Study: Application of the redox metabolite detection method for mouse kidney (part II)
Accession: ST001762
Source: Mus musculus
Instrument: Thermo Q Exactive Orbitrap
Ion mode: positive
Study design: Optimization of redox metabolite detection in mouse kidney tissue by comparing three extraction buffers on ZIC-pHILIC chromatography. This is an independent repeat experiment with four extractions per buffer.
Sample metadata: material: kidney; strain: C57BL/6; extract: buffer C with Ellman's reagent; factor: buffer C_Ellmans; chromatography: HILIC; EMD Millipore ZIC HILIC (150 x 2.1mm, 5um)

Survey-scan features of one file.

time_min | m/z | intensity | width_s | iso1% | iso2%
9.60 | 207.159 | 1.1e5 | 18 | - | -
9.60 | 241.129 | 1.1e5 | 13 | - | -
9.60 | 301.187 | 1.0e5 | 13 | - | -
9.60 | 151.112 | 1.0e5 | 24 | - | -
9.60 | 328.187 | 9.3e4 | 10 | - | -
9.60 | 238.099 | 9.1e4 | 21 | - | -
9.63 | 371.042 | 9.6e5 | 16 | - | -
9.63 | 363.169 | 8.2e5 | 12 | 19 | -
9.63 | 170.092 | 5.2e5 | 41 | - | -
9.63 | 703.575 | 5.1e5 | 55 | - | -
9.63 | 314.182 | 4.5e5 | 13 | - | -
9.63 | 113.000 | 3.5e5 | 13 | - | -
9.63 | 471.104 | 3.0e5 | 12 | - | -
9.63 | 87.044 | 2.8e5 | 13 | - | -
9.63 | 168.044 | 2.5e5 | 18 | - | -
9.63 | 86.060 | 2.4e5 | 22 | - | -
9.63 | 289.175 | 2.3e5 | 15 | - | -
9.63 | 186.016 | 2.2e5 | 6 | - | -
9.63 | 440.199 | 2.0e5 | 7 | - | -
9.63 | 249.096 | 1.4e5 | 9 | - | -
9.63 | 327.155 | 1.3e5 | 9 | - | -
9.63 | 339.065 | 1.1e5 | 6 | - | -
9.63 | 183.078 | 1.1e5 | 18 | - | -
9.63 | 331.161 | 1.0e5 | 12 | - | -
9.63 | 178.131 | 9.8e4 | 22 | - | -
9.65 | 570.125 | 5.6e5 | 10 | 24 | -
9.65 | 260.027 | 3.9e5 | 12 | - | -
9.65 | 301.150 | 3.8e5 | 21 | - | -
9.65 | 734.570 | 3.1e5 | 49 | - | -
9.65 | 194.085 | 3.1e5 | 183 | - | -
9.65 | 317.083 | 3.0e5 | 10 | - | -
9.65 | 211.056 | 2.1e5 | 13 | - | -
9.65 | 592.106 | 1.9e5 | 7 | - | -
9.65 | 427.219 | 1.8e5 | 7 | - | -
9.65 | 151.097 | 1.5e5 | 22 | - | -
9.65 | 351.033 | 1.4e5 | 7 | - | -
9.65 | 211.200 | 1.0e5 | 13 | - | -
9.68 | 453.101 | 8.4e5 | 10 | - | -
9.68 | 154.074 | 8.2e5 | 10 | - | -
9.68 | 331.111 | 6.7e5 | 12 | - | -
